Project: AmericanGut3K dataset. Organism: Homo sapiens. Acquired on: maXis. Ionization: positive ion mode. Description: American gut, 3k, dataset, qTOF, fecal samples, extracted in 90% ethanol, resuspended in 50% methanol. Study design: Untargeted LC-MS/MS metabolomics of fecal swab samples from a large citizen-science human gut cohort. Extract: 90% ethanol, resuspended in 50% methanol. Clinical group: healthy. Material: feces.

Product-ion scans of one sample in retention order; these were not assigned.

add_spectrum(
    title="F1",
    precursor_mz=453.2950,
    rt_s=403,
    msms={80.055: 47, 85.103: 20, 89.059: 248, 99.114: 22, 133.085: 214, 155.099: 37, 166.091: 79, 175.098: 20, 177.113: 124, 178.118: 32, 188.102: 68, 189.042: 19, 199.119: 20, 210.122: 59, 221.135: 28, 232.128: 25, 254.144: 49, 313.267: 18, 351.196: 70, 351.703: 39, 362.220: 29, 417.287: 29, 421.238: 27, 437.233: 19, 442.305: 111, 442.808: 22, 453.295: 999}
)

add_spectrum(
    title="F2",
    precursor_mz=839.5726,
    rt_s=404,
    msms={89.059: 10, 133.086: 16, 479.306: 6, 539.332: 13, 600.363: 6, 659.375: 7, 659.398: 7, 719.397: 13, 720.404: 5, 777.447: 8, 779.416: 16, 780.424: 10, 835.480: 5, 835.612: 37, 836.622: 23, 837.467: 32, 839.571: 999}
)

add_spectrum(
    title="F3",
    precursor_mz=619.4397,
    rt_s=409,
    msms={186.965: 8, 210.922: 6, 212.917: 9, 229.922: 9, 243.939: 13, 245.937: 30, 246.921: 11, 247.936: 10, 248.917: 9, 248.982: 6, 254.928: 8, 265.944: 8, 269.938: 21, 274.933: 10, 285.951: 7, 287.948: 11, 289.944: 9, 290.926: 10, 291.940: 8, 331.954: 19, 349.965: 10, 351.958: 9, 393.972: 14, 411.980: 7, 413.975: 12, 416.952: 6, 455.988: 15, 475.992: 18, 477.993: 13, 494.007: 6, 540.004: 51, 541.010: 8, 558.021: 22, 616.491: 13, 617.380: 10, 619.440: 999}
)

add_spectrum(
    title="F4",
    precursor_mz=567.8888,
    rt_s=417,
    msms={85.105: 204, 89.058: 563, 113.131: 246, 133.088: 443, 139.096: 295, 141.163: 260, 144.078: 239, 153.004: 232, 166.085: 464, 177.113: 999, 188.112: 225, 199.090: 239, 199.127: 556, 210.115: 225, 213.949: 289, 221.135: 352, 245.190: 218, 283.177: 295, 286.209: 239, 307.255: 204, 330.238: 239, 331.172: 246, 333.191: 387, 395.400: 267, 396.788: 260, 410.271: 218, 425.909: 239, 436.228: 225, 535.317: 211, 556.907: 528, 559.321: 239, 559.384: 232, 559.870: 478, 561.042: 218, 565.334: 352, 567.892: 739}
)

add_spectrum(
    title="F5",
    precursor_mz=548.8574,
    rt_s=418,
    msms={80.057: 56, 89.058: 94, 113.135: 50, 117.089: 59, 123.052: 49, 133.086: 221, 144.076: 44, 146.089: 44, 149.133: 49, 177.113: 101, 199.133: 45, 209.118: 70, 221.141: 63, 232.125: 72, 254.100: 66, 261.130: 49, 286.221: 38, 286.278: 47, 308.226: 100, 348.168: 44, 354.815: 38, 416.283: 39, 419.203: 50, 435.224: 42, 440.257: 44, 537.369: 89, 537.863: 66, 545.397: 50, 545.882: 123, 546.377: 120, 546.882: 43, 548.855: 999}
)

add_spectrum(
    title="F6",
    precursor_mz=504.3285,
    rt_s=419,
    msms={86.109: 31, 87.045: 27, 89.061: 250, 97.104: 27, 102.068: 90, 128.151: 30, 133.087: 196, 146.098: 46, 151.124: 27, 160.022: 27, 166.088: 25, 175.099: 25, 177.112: 117, 188.104: 49, 200.127: 24, 210.117: 61, 221.140: 37, 232.129: 102, 250.163: 27, 260.251: 25, 276.150: 42, 285.284: 30, 286.205: 35, 289.169: 30, 298.674: 28, 329.188: 41, 352.250: 25, 377.217: 29, 382.317: 25, 395.226: 90, 493.338: 41, 501.849: 49, 502.349: 31, 504.329: 999}
)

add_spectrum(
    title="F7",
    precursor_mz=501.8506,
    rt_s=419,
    msms={80.054: 109, 83.087: 124, 89.059: 999, 113.134: 284, 117.087: 180, 133.086: 615, 134.091: 109, 141.162: 106, 144.077: 440, 177.113: 532, 180.114: 151, 188.103: 272, 199.128: 121, 221.138: 136, 254.145: 301, 259.240: 157, 261.259: 124, 276.159: 242, 285.283: 171, 298.177: 183, 317.185: 109, 377.211: 145, 384.238: 154, 395.223: 242, 395.721: 121, 419.221: 186, 438.341: 121, 452.301: 106, 491.359: 142, 493.334: 411, 493.847: 228, 494.342: 239, 499.381: 124}
)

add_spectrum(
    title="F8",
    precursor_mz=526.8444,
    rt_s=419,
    msms={85.100: 64, 89.059: 272, 117.057: 74, 121.105: 52, 133.090: 117, 144.075: 94, 146.093: 52, 166.087: 53, 177.114: 107, 188.104: 82, 210.101: 53, 221.140: 52, 232.126: 131, 235.134: 58, 239.156: 58, 241.253: 80, 254.140: 83, 259.222: 61, 276.159: 74, 305.154: 58, 330.254: 59, 333.182: 70, 377.213: 58, 407.191: 55, 417.250: 79, 417.744: 56, 426.309: 59, 515.345: 103, 515.845: 85, 516.365: 65, 523.866: 122, 524.333: 135, 524.371: 101, 525.283: 73, 526.843: 999}
)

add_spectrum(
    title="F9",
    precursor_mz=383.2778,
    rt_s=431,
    msms={100.078: 33, 102.052: 39, 131.165: 28, 184.079: 45, 202.072: 39, 246.157: 30, 262.263: 28, 320.790: 52, 362.270: 27, 367.264: 55, 380.278: 37, 381.165: 28, 381.217: 42, 381.272: 37, 383.276: 999}
)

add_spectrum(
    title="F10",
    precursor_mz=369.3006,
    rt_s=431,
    msms={83.085: 88, 129.097: 106, 138.133: 91, 145.082: 82, 161.131: 74, 175.135: 53, 178.170: 62, 185.103: 71, 201.161: 77, 225.168: 94, 305.298: 56, 351.311: 91, 367.130: 103, 367.323: 59, 369.296: 999}
)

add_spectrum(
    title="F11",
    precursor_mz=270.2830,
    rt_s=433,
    msms={85.099: 95, 142.121: 76, 151.149: 118, 167.163: 83, 228.239: 204, 254.245: 70, 270.280: 999}
)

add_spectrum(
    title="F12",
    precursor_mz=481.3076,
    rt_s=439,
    msms={80.055: 157, 83.085: 58, 89.058: 161, 131.066: 48, 133.080: 76, 135.115: 58, 166.090: 173, 177.115: 194, 195.137: 65, 206.111: 53, 211.245: 74, 224.072: 76, 239.180: 92, 283.261: 353, 289.163: 88, 373.220: 81, 410.102: 51, 429.390: 62, 444.345: 62, 453.166: 53, 458.326: 81, 476.365: 83, 479.183: 53, 479.263: 51, 479.328: 161, 481.311: 999}
)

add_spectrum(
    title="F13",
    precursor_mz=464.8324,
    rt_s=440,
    msms={89.059: 504, 102.069: 359, 109.105: 417, 117.089: 437, 133.087: 999, 137.125: 359, 144.078: 349, 161.135: 281, 166.090: 640, 175.094: 310, 177.089: 271, 188.105: 640, 191.105: 320, 210.116: 524, 227.206: 340, 254.135: 446, 298.167: 495, 322.113: 262, 406.299: 271, 407.247: 252, 412.759: 320, 431.388: 310, 437.249: 291, 447.287: 262, 453.841: 271, 456.821: 369, 457.328: 378, 463.297: 252}
)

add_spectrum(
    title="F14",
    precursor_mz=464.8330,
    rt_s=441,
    msms={89.059: 704, 93.073: 359, 107.090: 525, 119.083: 307, 136.117: 307, 157.121: 333, 161.125: 397, 163.151: 397, 171.135: 359, 173.082: 346, 175.131: 423, 177.091: 371, 177.116: 999, 179.085: 423, 184.208: 384, 188.075: 333, 188.101: 410, 201.165: 346, 225.040: 384, 226.049: 410, 239.152: 359, 239.951: 333, 243.296: 474, 254.136: 640, 305.210: 423, 311.294: 307, 333.290: 500, 341.267: 435, 345.275: 333, 351.703: 730, 403.274: 346, 456.325: 512, 463.280: 397}
)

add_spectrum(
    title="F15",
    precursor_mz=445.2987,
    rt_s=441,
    msms={85.092: 70, 87.043: 65, 89.061: 194, 98.980: 57, 99.117: 78, 124.080: 78, 127.115: 65, 133.085: 230, 146.109: 88, 147.074: 83, 155.097: 70, 165.090: 80, 166.092: 135, 177.115: 282, 191.108: 62, 205.049: 78, 221.142: 137, 255.232: 83, 260.155: 57, 264.147: 62, 280.283: 67, 286.257: 60, 287.275: 60, 311.217: 96, 329.687: 155, 383.316: 88, 399.102: 65, 425.326: 60, 426.317: 70, 427.355: 72, 431.275: 67, 440.149: 75, 440.337: 62, 443.288: 91, 443.339: 150, 445.294: 999}
)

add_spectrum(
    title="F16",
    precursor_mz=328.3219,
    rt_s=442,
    msms={79.055: 52, 90.089: 57, 125.132: 57, 133.087: 62, 151.141: 101, 207.140: 60, 245.257: 72, 268.299: 80, 283.174: 52, 283.286: 57, 286.321: 67, 307.900: 62, 310.315: 57, 311.289: 111, 326.109: 65, 326.380: 93, 328.326: 999}
)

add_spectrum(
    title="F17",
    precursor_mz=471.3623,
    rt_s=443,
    msms={157.102: 95, 159.091: 67, 175.147: 53, 188.067: 79, 189.016: 67, 203.035: 45, 212.953: 62, 219.177: 59, 239.101: 59, 240.950: 59, 251.186: 53, 281.251: 56, 287.142: 65, 300.111: 59, 305.137: 59, 313.685: 73, 322.319: 51, 323.319: 84, 327.295: 73, 328.245: 67, 334.194: 45, 349.242: 56, 363.163: 59, 372.311: 95, 379.310: 76, 387.383: 59, 428.269: 48, 452.337: 48, 452.476: 48, 469.323: 76, 471.364: 999}
)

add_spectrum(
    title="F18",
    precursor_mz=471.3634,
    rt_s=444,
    msms={95.089: 64, 111.074: 66, 117.095: 50, 133.079: 45, 135.112: 53, 159.094: 80, 177.107: 77, 178.098: 42, 185.921: 64, 186.006: 53, 190.079: 48, 205.101: 130, 212.945: 53, 245.186: 77, 270.092: 74, 301.098: 122, 309.282: 80, 356.802: 53, 396.336: 61, 468.424: 58, 469.312: 205, 469.367: 90, 469.428: 72, 471.358: 999}
)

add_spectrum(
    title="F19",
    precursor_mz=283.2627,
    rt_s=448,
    msms={85.103: 79, 163.158: 76, 177.120: 68, 201.182: 102, 201.862: 71, 207.210: 56, 226.890: 45, 228.219: 45, 237.208: 73, 239.146: 48, 242.250: 150, 243.235: 79, 246.158: 62, 281.280: 68, 283.266: 999}
)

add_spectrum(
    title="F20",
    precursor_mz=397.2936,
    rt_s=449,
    msms={115.957: 93, 134.105: 62, 142.121: 73, 156.136: 62, 177.087: 71, 181.065: 71, 229.861: 102, 239.740: 56, 240.280: 65, 255.205: 51, 335.385: 73, 341.160: 65, 379.309: 48, 380.296: 51, 397.291: 999}
)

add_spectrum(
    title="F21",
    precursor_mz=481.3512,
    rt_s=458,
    msms={120.081: 29, 132.082: 48, 136.119: 35, 155.094: 42, 161.132: 31, 162.134: 45, 177.120: 45, 177.161: 45, 179.145: 43, 194.115: 35, 206.119: 65, 256.108: 22, 256.242: 41, 282.122: 31, 283.172: 22, 293.000: 35, 297.848: 34, 298.168: 64, 307.278: 37, 310.944: 22, 316.295: 21, 353.316: 34, 375.018: 21, 383.012: 29, 389.315: 42, 418.301: 25, 446.362: 27, 463.363: 29, 478.896: 31, 479.225: 24, 479.402: 25, 479.518: 25, 481.350: 999}
)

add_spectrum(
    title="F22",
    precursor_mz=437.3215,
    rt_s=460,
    msms={89.056: 34, 95.084: 34, 98.985: 600, 116.994: 125, 134.087: 29, 166.983: 36, 172.995: 32, 175.150: 49, 189.908: 57, 196.083: 30, 226.050: 37, 252.936: 30, 257.045: 43, 267.177: 50, 270.089: 30, 284.286: 29, 359.945: 33, 364.298: 27, 396.191: 23, 418.812: 27, 435.305: 30, 435.354: 53, 437.322: 999}
)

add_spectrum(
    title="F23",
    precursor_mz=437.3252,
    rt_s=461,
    msms={98.102: 64, 98.983: 999, 137.090: 37, 175.154: 41, 182.115: 35, 195.087: 68, 202.031: 41, 235.236: 48, 267.170: 41, 269.051: 48, 325.096: 66, 351.317: 70, 361.186: 41, 379.212: 39, 382.378: 41, 397.328: 37, 435.365: 41, 437.324: 225}
)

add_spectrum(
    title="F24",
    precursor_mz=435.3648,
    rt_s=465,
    msms={83.047: 84, 92.085: 42, 98.984: 999, 100.977: 82, 116.997: 121, 137.138: 40, 184.052: 53, 186.228: 66, 186.955: 53, 194.992: 57, 226.070: 60, 228.135: 46, 267.171: 71, 282.103: 49, 283.263: 117, 296.139: 60, 379.302: 49, 393.218: 64, 416.359: 46, 433.164: 40, 433.385: 71}
)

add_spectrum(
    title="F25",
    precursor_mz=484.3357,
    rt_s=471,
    msms={82.038: 179, 86.105: 92, 89.063: 162, 101.061: 100, 107.066: 100, 115.116: 104, 117.089: 133, 133.082: 100, 137.055: 133, 173.155: 96, 175.127: 229, 180.103: 112, 191.142: 108, 195.008: 112, 213.770: 117, 229.104: 104, 247.199: 112, 255.139: 142, 257.248: 183, 267.272: 112, 311.294: 999, 312.228: 112, 312.299: 300, 314.138: 96, 329.224: 96, 334.190: 237, 375.195: 129, 393.139: 142, 415.277: 108, 441.272: 100, 473.262: 108, 482.404: 346, 482.795: 92}
)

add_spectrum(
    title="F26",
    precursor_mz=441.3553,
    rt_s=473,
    msms={83.087: 83, 119.088: 158, 153.167: 42, 165.082: 62, 185.131: 65, 187.112: 54, 203.131: 52, 212.232: 83, 251.107: 65, 255.220: 54, 271.129: 73, 311.285: 54, 312.301: 44, 350.335: 49, 407.345: 44, 438.502: 109, 439.330: 158, 439.365: 54, 439.419: 57, 439.513: 54, 441.358: 999}
)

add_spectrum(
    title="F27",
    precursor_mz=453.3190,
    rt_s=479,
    msms={89.056: 70, 98.984: 213, 99.990: 51, 143.051: 53, 180.962: 60, 188.030: 65, 314.315: 70, 327.283: 79, 369.178: 46, 447.953: 44, 453.318: 999}
)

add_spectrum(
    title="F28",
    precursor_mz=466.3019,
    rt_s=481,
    msms={95.090: 232, 107.090: 339, 121.101: 187, 126.024: 285, 147.121: 366, 163.110: 187, 165.097: 223, 170.081: 250, 177.125: 294, 197.132: 250, 201.169: 232, 208.063: 544, 214.006: 196, 223.069: 196, 229.218: 232, 231.173: 214, 233.192: 303, 237.183: 178, 239.152: 178, 257.217: 205, 290.148: 428, 297.069: 178, 299.268: 178, 302.058: 285, 304.147: 178, 318.172: 178, 341.282: 481, 342.304: 268, 353.190: 169, 356.194: 169, 368.812: 285, 427.396: 205, 464.286: 169, 464.356: 196, 464.514: 205, 466.302: 999}
)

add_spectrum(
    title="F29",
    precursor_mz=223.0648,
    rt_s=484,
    msms={89.063: 158, 155.975: 791, 156.982: 481, 159.945: 244, 161.940: 187, 177.957: 323, 191.003: 172, 196.975: 244, 198.976: 122, 200.976: 273, 207.038: 172, 207.164: 158, 209.014: 439, 223.062: 999}
)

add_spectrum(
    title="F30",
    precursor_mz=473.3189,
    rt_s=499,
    msms={173.035: 50, 249.069: 430, 250.070: 55, 305.131: 546, 306.136: 98, 361.193: 999, 362.197: 182, 363.200: 40, 417.254: 585, 418.258: 202, 471.341: 47, 473.314: 627}
)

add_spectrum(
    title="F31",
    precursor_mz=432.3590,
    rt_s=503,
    msms={83.107: 55, 98.944: 81, 98.984: 943, 116.993: 118, 119.086: 42, 135.080: 75, 137.064: 51, 148.074: 46, 151.076: 156, 151.903: 46, 152.080: 51, 164.083: 146, 165.093: 55, 173.092: 40, 185.134: 39, 189.092: 100, 189.130: 59, 191.106: 999, 192.117: 61, 194.987: 40, 197.010: 69, 203.108: 126, 215.149: 39, 228.997: 51, 232.998: 56, 267.088: 39, 275.194: 43, 283.195: 62, 293.294: 51, 317.092: 46, 403.314: 61, 414.349: 92, 415.352: 69, 430.372: 49, 430.410: 81, 432.357: 959}
)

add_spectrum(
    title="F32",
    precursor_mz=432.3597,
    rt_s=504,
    msms={81.069: 79, 85.109: 57, 90.977: 33, 95.087: 71, 96.086: 44, 98.984: 999, 129.065: 40, 134.089: 40, 135.078: 37, 149.093: 37, 153.058: 58, 163.075: 45, 164.082: 146, 164.125: 50, 173.139: 37, 179.075: 45, 189.094: 91, 190.098: 45, 190.117: 38, 191.108: 884, 192.109: 99, 203.105: 78, 213.009: 89, 221.118: 34, 221.230: 67, 267.169: 81, 283.082: 35, 313.163: 48, 316.242: 47, 318.702: 45, 325.313: 96, 346.342: 34, 414.352: 89, 415.348: 61, 416.216: 40, 432.361: 773}
)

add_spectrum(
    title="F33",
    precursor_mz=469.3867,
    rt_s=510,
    msms={99.040: 46, 156.090: 28, 173.161: 41, 177.168: 24, 181.948: 40, 188.070: 58, 197.133: 47, 217.197: 35, 222.081: 29, 239.146: 28, 245.074: 54, 252.265: 38, 270.235: 28, 271.247: 29, 286.956: 41, 289.206: 32, 299.248: 34, 303.144: 38, 322.339: 37, 327.202: 31, 342.305: 41, 436.015: 34, 466.301: 72, 466.360: 96, 466.536: 513, 467.294: 104, 467.332: 67, 467.371: 50, 467.539: 304, 469.390: 999}
)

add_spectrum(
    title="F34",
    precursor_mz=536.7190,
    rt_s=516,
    msms={76.078: 79, 81.031: 231, 87.044: 223, 99.080: 248, 108.086: 71, 117.091: 999, 118.095: 101, 157.097: 147, 157.124: 71, 161.128: 71, 175.136: 498, 186.125: 319, 204.146: 90, 211.074: 68, 215.146: 338, 224.174: 125, 233.177: 259, 244.167: 73, 255.243: 65, 281.290: 201, 282.278: 678, 283.286: 68, 285.015: 147, 298.303: 71, 299.307: 218, 339.276: 106, 339.326: 547, 340.337: 490, 355.070: 112, 363.165: 82, 371.107: 199, 427.358: 65, 466.354: 71, 468.117: 65, 514.864: 84}
)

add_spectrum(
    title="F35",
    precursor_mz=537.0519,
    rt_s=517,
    msms={87.041: 117, 89.059: 75, 95.085: 81, 99.079: 78, 108.079: 103, 117.091: 999, 146.110: 83, 170.007: 75, 175.132: 328, 176.136: 147, 186.125: 409, 193.143: 70, 198.911: 142, 204.152: 95, 215.146: 161, 220.129: 72, 233.177: 203, 242.276: 86, 244.178: 72, 264.180: 78, 275.830: 72, 281.179: 89, 281.293: 290, 282.279: 509, 284.297: 278, 339.326: 256, 340.326: 342, 341.327: 86, 357.038: 70, 371.246: 92, 372.264: 78, 389.242: 83, 399.200: 70, 407.305: 161, 408.807: 72, 447.356: 81}
)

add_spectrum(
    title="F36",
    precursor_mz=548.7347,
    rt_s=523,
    msms={76.917: 67, 86.059: 79, 87.043: 47, 91.051: 53, 99.080: 61, 100.082: 45, 101.062: 73, 101.096: 47, 108.086: 185, 115.075: 45, 117.090: 999, 118.094: 114, 135.097: 49, 146.113: 122, 159.134: 110, 175.134: 903, 176.135: 108, 191.069: 47, 201.160: 45, 233.176: 499, 234.174: 65, 267.188: 51, 268.297: 53, 282.283: 96, 284.723: 45, 289.203: 77, 291.218: 98, 296.267: 67, 297.271: 47, 310.303: 57, 311.302: 82, 318.179: 47, 435.368: 53, 436.335: 47, 515.519: 80, 545.365: 53}
)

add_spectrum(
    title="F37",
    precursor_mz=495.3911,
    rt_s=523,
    msms={87.041: 42, 89.057: 46, 98.984: 999, 116.995: 74, 117.091: 74, 139.075: 46, 145.104: 36, 155.014: 37, 156.988: 59, 171.017: 37, 175.149: 36, 179.177: 70, 195.114: 58, 227.197: 37, 267.171: 325, 349.176: 71, 352.419: 77, 369.231: 52, 409.307: 34, 433.955: 43, 435.359: 307, 436.355: 89, 437.371: 40, 447.144: 33, 457.340: 169, 458.341: 50, 459.806: 34, 479.427: 49, 490.786: 39, 492.468: 39, 492.570: 40, 493.337: 45, 493.369: 43}
)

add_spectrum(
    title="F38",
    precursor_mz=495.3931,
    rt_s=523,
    msms={89.060: 33, 98.984: 999, 107.087: 37, 115.075: 50, 116.996: 98, 127.087: 39, 133.101: 39, 148.130: 54, 167.170: 38, 175.145: 40, 179.186: 57, 203.122: 39, 267.175: 170, 283.176: 31, 289.152: 35, 309.323: 40, 319.271: 40, 421.282: 42, 435.371: 131, 436.381: 59, 457.351: 77, 479.372: 30, 492.404: 30, 493.225: 73, 493.501: 38, 493.551: 35}
)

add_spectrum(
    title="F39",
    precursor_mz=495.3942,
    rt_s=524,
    msms={98.984: 999, 99.082: 34, 116.995: 64, 121.018: 34, 267.171: 197, 271.326: 37, 435.361: 112, 457.340: 33}
)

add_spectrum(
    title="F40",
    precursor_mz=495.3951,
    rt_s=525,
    msms={98.962: 43, 98.984: 999, 116.995: 54, 135.011: 38, 163.154: 38, 267.174: 261, 283.182: 48, 285.183: 97, 435.358: 243, 436.365: 53, 437.367: 39, 457.343: 107, 493.245: 42}
)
